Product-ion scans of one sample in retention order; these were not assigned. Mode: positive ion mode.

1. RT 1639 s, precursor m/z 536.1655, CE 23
56.984  21, 76.096  22, 159.176  26, 220.938  19, 281.051  25, 299.062  100, 385.975  22, 415.036  23

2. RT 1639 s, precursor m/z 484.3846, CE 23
89.059  78, 146.013  76, 399.177  100, 467.360  89

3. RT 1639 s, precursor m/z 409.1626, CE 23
96.981  7, 357.422  9, 382.718  8, 409.162  100

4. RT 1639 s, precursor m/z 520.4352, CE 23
56.990  87, 72.937  83, 125.101  100, 135.138  92, 370.245  92

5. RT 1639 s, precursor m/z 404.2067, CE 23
50.034  100, 121.027  87, 127.075  98, 152.819  84, 404.207  100

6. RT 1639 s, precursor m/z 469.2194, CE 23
113.095  7, 146.966  6, 371.259  6, 469.220  100

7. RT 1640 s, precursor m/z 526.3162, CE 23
117.023  74, 124.045  78, 258.860  93, 280.958  79, 325.903  78, 327.203  100, 337.950  95, 426.862  86, 433.692  82, 440.901  76

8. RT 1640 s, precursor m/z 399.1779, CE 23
68.985  1, 116.107  1, 134.117  1, 380.352  2, 381.355  1, 399.177  100

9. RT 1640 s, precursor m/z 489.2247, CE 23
64.977  2, 115.894  2, 126.836  2, 202.066  4, 370.981  2, 377.188  5, 433.251  5, 489.226  100

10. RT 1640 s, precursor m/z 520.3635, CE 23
88.978  90, 91.027  92, 112.914  100, 236.928  93, 287.108  87, 308.890  96, 353.677  100, 450.498  93

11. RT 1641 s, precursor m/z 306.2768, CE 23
56.015  7, 82.029  7, 88.978  9, 161.912  7, 211.071  8, 250.303  7, 293.356  8, 301.224  9, 306.276  100

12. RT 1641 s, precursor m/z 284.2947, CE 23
284.294  100

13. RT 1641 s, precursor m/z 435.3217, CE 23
62.315  100, 64.346  88, 171.050  92, 178.698  72, 183.331  71, 196.648  84

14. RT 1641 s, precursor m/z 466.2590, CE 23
202.066  80, 202.089  100, 365.118  55

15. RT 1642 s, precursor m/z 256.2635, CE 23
256.263  100

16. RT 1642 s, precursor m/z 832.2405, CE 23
111.859  9, 221.084  10, 281.052  16, 299.062  30, 355.070  100, 415.037  15, 429.088  19, 503.106  16, 710.978  10, 732.595  10

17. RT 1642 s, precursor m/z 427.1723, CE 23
142.908  4, 202.066  6, 294.142  4, 427.173  100

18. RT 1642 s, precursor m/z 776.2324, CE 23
89.911  27, 170.222  25, 184.073  38, 223.063  46, 299.063  26, 355.071  100, 371.101  57, 429.089  47, 485.015  26, 591.535  90

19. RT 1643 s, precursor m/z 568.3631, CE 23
79.874  88, 123.949  97, 156.016  97, 195.788  85, 233.100  78, 239.931  86, 248.070  90, 386.308  96, 515.527  100

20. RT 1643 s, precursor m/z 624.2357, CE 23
89.023  52, 118.106  59, 190.773  53, 239.095  100, 295.104  87, 505.848  59, 618.442  63

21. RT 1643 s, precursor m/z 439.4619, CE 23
78.891  86, 103.109  94, 106.854  90, 123.946  88, 135.902  78, 166.110  82, 201.954  91, 283.884  100

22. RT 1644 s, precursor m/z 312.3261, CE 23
52.021  5, 109.061  6, 114.016  5, 134.925  4, 167.197  4, 299.892  6, 312.326  100

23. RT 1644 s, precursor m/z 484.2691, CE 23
80.955  11, 139.067  10, 157.069  11, 157.129  11, 320.383  11, 467.357  21, 484.273  100

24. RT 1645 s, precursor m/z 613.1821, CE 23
139.907  26, 216.874  24, 355.071  33, 356.070  57, 357.068  100, 358.068  75

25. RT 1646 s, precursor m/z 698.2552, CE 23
84.952  35, 102.107  35, 132.874  35, 168.861  36, 221.085  63, 239.095  62, 295.103  100, 299.060  42, 369.123  71

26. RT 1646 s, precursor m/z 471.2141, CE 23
106.926  6, 405.320  8, 438.809  7, 471.215  100

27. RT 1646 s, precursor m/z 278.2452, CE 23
56.084  15, 73.875  15, 87.956  14, 93.974  14, 149.023  100, 167.034  21, 278.245  63

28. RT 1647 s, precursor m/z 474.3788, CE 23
53.915  88, 59.081  100, 141.138  96, 147.843  98, 150.088  83

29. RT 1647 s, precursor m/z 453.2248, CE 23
62.912  8, 89.060  9, 112.855  7, 120.974  7, 221.009  7, 301.027  7, 372.953  7, 448.157  8, 453.224  100

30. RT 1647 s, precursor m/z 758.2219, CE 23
184.074  8, 221.085  13, 239.095  21, 281.051  33, 299.062  100, 355.070  35, 359.028  39, 415.036  43, 429.089  65, 503.107  54

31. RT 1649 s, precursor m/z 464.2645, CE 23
53.071  82, 69.046  82, 192.883  72, 257.916  84, 283.753  100, 449.392  94

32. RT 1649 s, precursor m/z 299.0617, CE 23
187.048  34, 218.153  36, 225.127  100, 299.062  75

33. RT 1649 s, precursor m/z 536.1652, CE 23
281.050  29, 299.061  100, 415.034  31, 420.875  22, 488.462  18

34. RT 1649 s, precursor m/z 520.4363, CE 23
57.916  78, 60.044  82, 83.932  78, 124.069  99, 378.694  100, 396.029  95, 402.810  83, 415.040  85, 494.288  95

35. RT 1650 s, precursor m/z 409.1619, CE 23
51.205  7, 54.639  6, 69.292  6, 132.877  6, 173.286  7, 257.425  6, 279.368  6, 409.162  100

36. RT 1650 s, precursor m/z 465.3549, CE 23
104.013  7, 252.732  7, 329.242  8, 330.369  8, 347.698  8, 356.164  7, 429.152  7, 465.355  100

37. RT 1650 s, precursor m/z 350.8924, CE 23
59.907  75, 83.108  91, 84.988  100, 101.001  93, 199.201  92, 220.066  79, 315.680  98

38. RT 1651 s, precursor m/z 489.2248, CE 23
377.188  11, 397.738  2, 418.993  2, 433.249  18, 459.930  2, 489.226  100

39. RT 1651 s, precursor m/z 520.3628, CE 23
57.945  85, 58.889  94, 60.064  92, 81.016  94, 93.099  93, 162.000  100, 222.058  93, 301.206  96

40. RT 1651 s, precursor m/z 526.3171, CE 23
61.902  55, 89.060  60, 133.086  62, 202.066  100, 219.770  59, 327.203  56, 459.203  58

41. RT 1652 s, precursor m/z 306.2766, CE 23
184.156  18, 223.853  20, 224.208  20, 249.817  18, 290.060  18, 306.275  100

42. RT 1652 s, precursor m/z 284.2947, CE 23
284.295  100

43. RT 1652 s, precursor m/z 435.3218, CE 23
80.961  51, 106.877  53, 154.125  59, 177.961  64, 202.065  100

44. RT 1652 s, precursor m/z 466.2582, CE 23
73.941  94, 107.069  96, 107.074  89, 212.009  100, 378.258  89, 432.340  85

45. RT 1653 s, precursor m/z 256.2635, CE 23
256.263  100

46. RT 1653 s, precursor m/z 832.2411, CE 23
167.055  10, 221.084  14, 239.095  16, 281.052  17, 299.062  43, 355.070  100, 362.951  12, 415.036  18, 429.088  17, 503.107  12

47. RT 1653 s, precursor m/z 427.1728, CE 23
120.846  4, 215.048  5, 215.102  5, 254.956  5, 323.044  5, 352.245  6, 380.089  5, 380.909  5, 427.172  100

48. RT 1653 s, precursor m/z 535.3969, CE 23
79.018  6, 93.999  6, 125.911  6, 202.779  6, 299.015  7, 299.062  10, 350.927  7, 415.036  10, 494.589  6, 535.397  100

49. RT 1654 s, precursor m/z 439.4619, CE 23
118.884  96, 131.104  69, 331.379  92, 374.319  78, 403.650  76, 404.212  100

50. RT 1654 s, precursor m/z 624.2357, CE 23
94.033  99, 241.101  89, 271.969  99, 350.266  96, 369.123  100, 391.684  88

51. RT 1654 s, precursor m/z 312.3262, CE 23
99.916  2, 182.937  2, 312.326  100

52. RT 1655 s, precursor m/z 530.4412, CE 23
60.003  80, 104.033  92, 108.146  86, 173.039  79, 194.934  100, 266.175  91, 359.030  72, 382.827  83, 400.716  85, 475.361  96

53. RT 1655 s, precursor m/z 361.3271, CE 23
97.070  4, 330.859  5, 340.073  5, 361.327  100

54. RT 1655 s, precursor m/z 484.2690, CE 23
101.932  20, 390.814  12, 467.359  14, 484.275  100

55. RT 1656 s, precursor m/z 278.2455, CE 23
66.926  19, 104.098  18, 149.023  86, 153.053  24, 278.245  100

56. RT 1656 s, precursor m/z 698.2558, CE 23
90.909  36, 207.039  40, 221.084  80, 239.095  100, 295.103  66, 299.682  40, 355.886  41, 369.123  62, 495.004  42

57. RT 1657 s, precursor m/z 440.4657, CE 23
97.088  93, 159.066  89, 203.887  98, 244.217  100, 349.346  90, 407.238  90

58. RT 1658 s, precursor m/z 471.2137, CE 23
54.064  6, 70.974  7, 76.906  6, 90.051  5, 134.875  7, 142.872  6, 177.832  6, 405.320  7, 471.214  100

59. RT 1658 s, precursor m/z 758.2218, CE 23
167.056  13, 221.085  11, 239.095  12, 281.050  27, 299.062  100, 355.070  35, 359.028  38, 415.037  36, 429.088  58, 503.107  46

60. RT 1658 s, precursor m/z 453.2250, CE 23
64.983  10, 88.111  8, 129.920  9, 179.796  9, 202.089  16, 225.153  8, 372.170  10, 453.224  100

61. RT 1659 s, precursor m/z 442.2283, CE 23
121.097  5, 296.690  4, 383.366  5, 442.228  100

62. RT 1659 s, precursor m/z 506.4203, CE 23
58.970  99, 138.140  93, 217.003  85, 413.090  100

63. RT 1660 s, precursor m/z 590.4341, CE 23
62.930  24, 75.959  25, 102.128  100, 202.066  46, 207.121  25

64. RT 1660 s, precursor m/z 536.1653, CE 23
57.963  18, 69.885  21, 226.994  19, 281.052  39, 299.062  100, 355.417  19, 415.037  39, 475.567  20, 503.105  22

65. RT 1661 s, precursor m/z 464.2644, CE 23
78.939  82, 127.925  95, 166.194  76, 192.853  69, 193.244  83, 259.163  100, 356.260  80, 370.283  90, 428.883  88

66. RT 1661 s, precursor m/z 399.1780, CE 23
54.950  1, 98.914  1, 101.896  1, 112.000  1, 116.107  1, 134.117  1, 226.116  1, 380.352  1, 381.355  1, 399.178  100

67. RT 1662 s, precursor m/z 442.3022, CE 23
136.932  4, 183.042  4, 240.800  4, 248.134  4, 249.154  4, 334.290  5, 442.300  100

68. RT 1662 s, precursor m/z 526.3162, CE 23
88.909  57, 89.060  50, 146.969  55, 202.089  100, 225.057  58, 259.263  54, 324.385  55, 327.204  79, 459.475  51, 488.990  54

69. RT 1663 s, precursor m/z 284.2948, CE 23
284.295  100

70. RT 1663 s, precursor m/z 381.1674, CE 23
167.035  2, 202.066  3, 246.185  2, 350.675  2, 381.167  100

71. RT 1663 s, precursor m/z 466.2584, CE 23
83.871  56, 125.061  57, 202.066  100, 232.739  65, 261.053  65, 272.237  71

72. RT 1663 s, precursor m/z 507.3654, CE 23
126.919  4, 212.266  3, 343.071  4, 397.078  3, 500.329  3, 507.365  100

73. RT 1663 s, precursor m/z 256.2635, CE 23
256.263  100

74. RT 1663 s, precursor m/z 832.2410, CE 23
221.084  13, 239.095  17, 281.051  11, 299.061  35, 355.070  100, 359.028  12, 415.035  15, 429.088  19, 503.109  9, 543.799  9

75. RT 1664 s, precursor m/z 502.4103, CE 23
71.050  20, 95.905  22, 149.045  36, 159.179  20, 167.056  28, 281.051  40, 299.061  100, 305.782  21, 398.036  21, 415.037  89

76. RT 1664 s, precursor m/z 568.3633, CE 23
69.447  92, 102.942  98, 108.749  93, 114.592  88, 118.853  90, 137.074  100, 286.511  98

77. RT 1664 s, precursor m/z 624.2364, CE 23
78.546  81, 176.134  77, 193.707  80, 205.499  100, 433.690  84, 479.136  87

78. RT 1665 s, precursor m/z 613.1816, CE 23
64.948  32, 65.015  36, 78.879  30, 221.084  31, 336.223  37, 356.071  73, 357.068  100, 358.067  94, 532.031  45

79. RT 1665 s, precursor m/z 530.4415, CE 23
133.092  82, 166.173  74, 213.983  100, 225.743  75, 474.846  65

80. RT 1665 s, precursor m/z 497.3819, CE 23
89.060  94, 96.053  79, 119.048  100, 194.885  94, 243.890  94, 266.099  84, 321.102  84

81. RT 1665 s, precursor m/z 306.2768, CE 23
54.322  25, 57.271  24, 62.301  23, 80.659  24, 113.993  24, 188.148  31, 231.616  25, 232.406  29, 306.277  100

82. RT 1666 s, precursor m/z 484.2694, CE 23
76.955  12, 77.059  12, 89.060  14, 133.086  16, 153.091  17, 157.142  14, 202.066  24, 280.710  13, 384.212  12, 484.275  100

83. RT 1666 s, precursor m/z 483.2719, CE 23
54.064  3, 68.098  3, 90.874  3, 200.849  4, 483.272  100

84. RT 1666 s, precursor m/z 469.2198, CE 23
60.052  7, 76.042  6, 219.110  6, 276.064  6, 280.120  6, 305.106  6, 377.061  6, 420.841  6, 469.219  100

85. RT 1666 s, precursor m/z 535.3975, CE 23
88.978  6, 94.954  5, 107.995  5, 180.940  5, 299.061  16, 372.014  5, 393.158  5, 535.397  100

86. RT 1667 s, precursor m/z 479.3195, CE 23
125.074  89, 142.184  86, 143.056  98, 147.815  83, 163.070  81, 400.756  100, 441.363  91, 461.046  83

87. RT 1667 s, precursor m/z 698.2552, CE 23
239.095  54, 295.103  100, 298.837  29, 309.703  30, 369.123  68, 678.002  34

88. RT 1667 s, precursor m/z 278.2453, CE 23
50.059  27, 52.038  28, 61.989  27, 146.133  26, 149.023  32, 201.869  26, 278.246  100

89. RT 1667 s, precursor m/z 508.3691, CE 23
155.869  5, 183.161  5, 192.136  5, 239.086  5, 276.696  5, 283.755  5, 434.996  5, 508.369  100

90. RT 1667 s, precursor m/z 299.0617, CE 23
83.890  38, 88.978  37, 225.127  70, 272.009  33, 279.926  34, 299.062  100

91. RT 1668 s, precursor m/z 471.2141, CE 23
64.083  8, 86.005  8, 94.084  8, 144.056  11, 198.842  8, 218.944  8, 237.136  9, 407.877  8, 471.214  100

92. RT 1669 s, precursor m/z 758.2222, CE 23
167.055  14, 221.085  18, 239.095  21, 281.051  36, 299.062  100, 355.070  41, 359.028  36, 415.037  40, 429.089  56, 503.107  45

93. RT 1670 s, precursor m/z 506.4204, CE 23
118.867  89, 147.176  83, 241.782  90, 264.291  100, 281.928  74, 309.910  81, 495.189  92

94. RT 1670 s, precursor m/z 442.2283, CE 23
74.021  7, 332.947  6, 343.865  6, 348.768  6, 442.228  100

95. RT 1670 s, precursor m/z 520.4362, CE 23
68.769  100, 69.686  85, 72.644  85, 111.311  80, 142.419  97, 462.878  100

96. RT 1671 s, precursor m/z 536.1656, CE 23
61.951  33, 266.176  31, 281.050  56, 299.062  100, 359.052  34, 415.039  62, 472.369  32, 503.108  43

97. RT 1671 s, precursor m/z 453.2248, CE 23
56.015  11, 76.098  13, 90.944  12, 95.962  10, 255.153  13, 284.861  12, 292.827  13, 384.270  10, 439.662  11, 453.224  100

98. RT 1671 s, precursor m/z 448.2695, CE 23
77.072  86, 93.027  83, 148.897  80, 244.158  100, 259.791  99, 430.145  90

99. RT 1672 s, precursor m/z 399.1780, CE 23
67.955  1, 134.117  2, 142.824  1, 297.758  1, 305.346  1, 307.758  1, 399.178  100

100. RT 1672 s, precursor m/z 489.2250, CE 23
58.010  3, 88.978  4, 223.192  3, 378.356  3, 443.698  3, 465.283  3, 474.870  3, 489.225  100

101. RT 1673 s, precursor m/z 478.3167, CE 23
56.774  98, 64.416  88, 69.550  92, 74.857  100, 104.410  91, 115.334  91, 148.602  90, 188.631  95, 244.723  94, 278.331  97

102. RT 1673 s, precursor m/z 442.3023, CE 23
51.015  9, 127.976  8, 337.033  9, 442.300  100

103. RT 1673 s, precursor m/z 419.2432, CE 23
130.133  60, 208.232  71, 333.925  63, 363.173  100

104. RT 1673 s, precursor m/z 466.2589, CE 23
103.926  72, 135.168  71, 222.015  77, 273.916  77, 351.850  100

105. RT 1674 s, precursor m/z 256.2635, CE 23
256.263  100

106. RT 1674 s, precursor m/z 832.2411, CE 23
88.978  8, 137.995  8, 221.085  14, 239.095  20, 281.051  15, 299.062  27, 355.069  100, 415.037  16, 429.089  13, 811.967  8

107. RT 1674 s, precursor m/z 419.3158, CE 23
152.945  100, 198.913  96, 226.040  94, 263.753  91

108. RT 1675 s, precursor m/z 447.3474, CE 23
71.951  39, 100.937  35, 232.254  31, 357.804  34, 376.662  34, 429.147  100

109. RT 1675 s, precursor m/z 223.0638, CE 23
85.270  16, 89.021  17, 223.064  100

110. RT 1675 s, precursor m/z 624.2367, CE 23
121.945  88, 158.057  92, 280.733  90, 383.756  98, 486.588  94, 548.922  100, 591.138  95

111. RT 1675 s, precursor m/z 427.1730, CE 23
53.071  7, 54.033  8, 94.920  7, 238.880  7, 252.238  7, 302.910  6, 354.328  7, 427.172  100

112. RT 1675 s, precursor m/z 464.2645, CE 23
81.071  81, 109.036  96, 193.836  90, 235.021  100, 457.913  96

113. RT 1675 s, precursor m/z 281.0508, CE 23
123.034  48, 167.069  51, 172.904  54, 281.051  100

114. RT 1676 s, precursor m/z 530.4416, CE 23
90.287  89, 205.823  87, 428.433  91, 488.489  100

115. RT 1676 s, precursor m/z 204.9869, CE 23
50.988  9, 88.978  18, 171.115  10, 204.987  100

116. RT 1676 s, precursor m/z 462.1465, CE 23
97.968  81, 120.124  89, 175.174  83, 188.770  78, 369.000  87, 375.075  100, 393.149  80

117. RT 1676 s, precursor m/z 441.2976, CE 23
53.007  3, 105.094  3, 188.072  4, 219.034  3, 350.984  4, 441.297  100

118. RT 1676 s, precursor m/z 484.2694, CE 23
159.138  21, 200.190  24, 392.084  21, 399.178  27, 453.675  25, 484.275  100

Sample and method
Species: Homo sapiens
Instrument: Thermo Orbitrap Exploris 240
Material: cultured fibroblast cells
Treatment: mock infection
Strain: HFF-hTERT fibroblasts
Time: 72 hours post infection
Run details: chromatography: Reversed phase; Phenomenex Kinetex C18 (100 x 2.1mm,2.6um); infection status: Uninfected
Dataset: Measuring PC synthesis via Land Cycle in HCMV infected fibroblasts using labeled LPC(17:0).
